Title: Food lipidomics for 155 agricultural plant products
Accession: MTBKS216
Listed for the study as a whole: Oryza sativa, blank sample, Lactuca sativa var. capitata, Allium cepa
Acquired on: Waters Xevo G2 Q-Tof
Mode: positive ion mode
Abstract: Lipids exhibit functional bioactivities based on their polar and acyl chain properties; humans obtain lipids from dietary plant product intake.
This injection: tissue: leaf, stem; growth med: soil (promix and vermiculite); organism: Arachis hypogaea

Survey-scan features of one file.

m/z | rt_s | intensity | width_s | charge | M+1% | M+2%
1008.814 | 447 | 1.8e3 | 7 | - | - | -
962.781 | 447 | 1.7e3 | 5 | 1 | 83 | -
915.800 | 447 | 1.1e3 | 4 | - | - | -
948.769 | 447 | 9.1e2 | 7 | 1 | 55 | -
111.090 | 447 | 6.8e2 | 6 | - | - | -
908.774 | 447 | 5.6e2 | 7 | - | - | -
914.744 | 447 | 5.4e2 | 11 | - | - | -
980.801 | 447 | 5.4e2 | 8 | - | - | -
1023.833 | 447 | 4.9e2 | 6 | - | - | -
697.477 | 447 | 3.5e2 | 10 | - | - | -
413.318 | 447 | 3.3e2 | 7 | - | - | -
1009.840 | 448 | 1.6e3 | 12 | - | - | -
927.768 | 448 | 1.3e3 | 12 | - | - | -
712.665 | 448 | 5.5e2 | 12 | 1 | 70 | -
207.160 | 448 | 5.1e2 | 14 | - | - | -
409.383 | 449 | 1.2e3 | 4 | - | - | -
893.548 | 449 | 1.1e3 | 11 | - | - | -
782.580 | 449 | 1.1e3 | 16 | - | - | -
712.682 | 449 | 7.5e2 | 7 | - | - | -
716.517 | 449 | 6.4e2 | 12 | - | - | -
392.280 | 449 | 5.7e2 | 9 | - | - | -
151.122 | 449 | 4.5e2 | 21 | - | - | -
129.103 | 449 | 3.6e2 | 7 | - | - | -
766.705 | 450 | 9.7e2 | 15 | - | - | -
745.667 | 450 | 8.6e2 | 6 | - | - | -
1010.866 | 450 | 7.6e2 | 8 | - | - | -
577.559 | 450 | 6.4e2 | 9 | - | - | -
786.597 | 450 | 6.3e2 | 9 | - | - | -
856.732 | 450 | 6.1e2 | 6 | - | - | -
793.518 | 450 | 5.0e2 | 6 | - | - | -
756.568 | 450 | 4.6e2 | 10 | - | - | -
866.726 | 450 | 3.9e2 | 7 | - | - | -
740.681 | 451 | 1.0e3 | 10 | - | - | -
1472.028 | 451 | 8.1e2 | 4 | - | - | -
170.133 | 451 | 8.0e2 | 5 | - | - | -
391.340 | 451 | 6.8e2 | 5 | - | - | -
718.544 | 451 | 6.7e2 | 5 | - | - | -
873.579 | 451 | 5.9e2 | 6 | - | - | -
643.338 | 451 | 4.7e2 | 7 | - | - | -
759.566 | 452 | 1.2e3 | 5 | - | - | -
688.490 | 452 | 6.1e2 | 6 | - | - | -
846.769 | 452 | 4.3e2 | 7 | 1 | 74 | -
778.697 | 452 | 4.2e2 | 5 | - | - | -
611.552 | 452 | 3.9e2 | 6 | - | - | -
894.545 | 452 | 1.1e3 | 12 | - | - | -
926.782 | 452 | 1.1e3 | 10 | - | - | -
859.699 | 452 | 9.2e2 | 4 | - | - | -
891.048 | 452 | 9.1e2 | 12 | 1 | 76 | -
918.762 | 452 | 8.6e2 | 5 | 1 | 47 | -
829.699 | 452 | 7.2e2 | 3 | - | - | -
830.684 | 452 | 4.1e2 | 7 | - | - | -
919.812 | 452 | 3.6e2 | 9 | - | - | -
391.287 | 453 | 1.3e3 | 8 | - | - | -
551.424 | 453 | 1.3e3 | 8 | - | - | -
579.421 | 453 | 9.8e2 | 13 | 1 | 57 | -
575.508 | 453 | 7.2e2 | 13 | - | - | -
910.552 | 453 | 7.0e2 | 6 | - | - | -
1471.028 | 453 | 6.6e2 | 5 | - | - | -
1010.839 | 453 | 6.5e2 | 11 | - | - | -
714.505 | 454 | 1.2e3 | 42 | - | - | -
909.040 | 454 | 1.1e3 | 3 | 2 | 85 | -
745.601 | 454 | 6.4e2 | 3 | - | - | -
1158.902 | 454 | 6.3e2 | 3 | - | - | -
543.494 | 454 | 6.3e2 | 11 | - | - | -
580.574 | 454 | 4.7e2 | 3 | - | - | -
756.550 | 454 | 7.4e2 | 8 | - | - | -
631.598 | 454 | 5.7e2 | 2 | - | - | -
712.500 | 454 | 5.2e2 | 6 | - | - | -
269.222 | 454 | 4.0e2 | 8 | - | - | -
129.104 | 454 | 3.8e2 | 17 | - | - | -
926.747 | 455 | 1.9e3 | 23 | - | - | -
149.932 | 455 | 1.1e3 | 32 | - | - | -
190.957 | 455 | 8.6e2 | 27 | - | - | -
691.510 | 455 | 7.5e2 | 27 | - | - | -
552.431 | 455 | 6.8e2 | 22 | - | - | -
909.065 | 455 | 5.4e2 | 5 | - | - | -
427.384 | 455 | 4.8e2 | 5 | - | - | -
1181.789 | 455 | 1.8e3 | 6 | 1 | 67 | -
630.580 | 455 | 1.8e3 | 4 | - | - | -
147.932 | 455 | 1.4e3 | 31 | - | - | -
190.960 | 455 | 1.2e3 | 15 | - | - | -
1179.756 | 455 | 1.1e3 | 3 | - | - | -
704.621 | 455 | 9.2e2 | 3 | - | - | -
746.593 | 455 | 8.1e2 | 5 | - | - | -
552.420 | 455 | 7.2e2 | 5 | - | - | -
767.679 | 455 | 6.8e2 | 5 | - | - | -
786.613 | 455 | 6.5e2 | 17 | - | - | -
715.685 | 455 | 5.2e2 | 5 | - | - | -
611.563 | 455 | 4.8e2 | 8 | - | - | -
763.675 | 455 | 3.7e2 | 5 | - | - | -
684.634 | 455 | 3.7e2 | 7 | - | - | -
671.609 | 455 | 3.5e2 | 3 | - | - | -
580.430 | 455 | 3.4e2 | 6 | - | - | -
686.644 | 456 | 2.0e3 | 3 | - | - | -
444.375 | 456 | 1.4e3 | 20 | - | - | -
188.958 | 456 | 1.4e3 | 4 | - | - | -
203.180 | 456 | 1.2e3 | 9 | - | - | -
786.599 | 456 | 9.0e2 | 10 | - | - | -
596.495 | 456 | 7.1e2 | 14 | - | - | -
716.511 | 456 | 5.4e2 | 10 | 1 | 71 | -
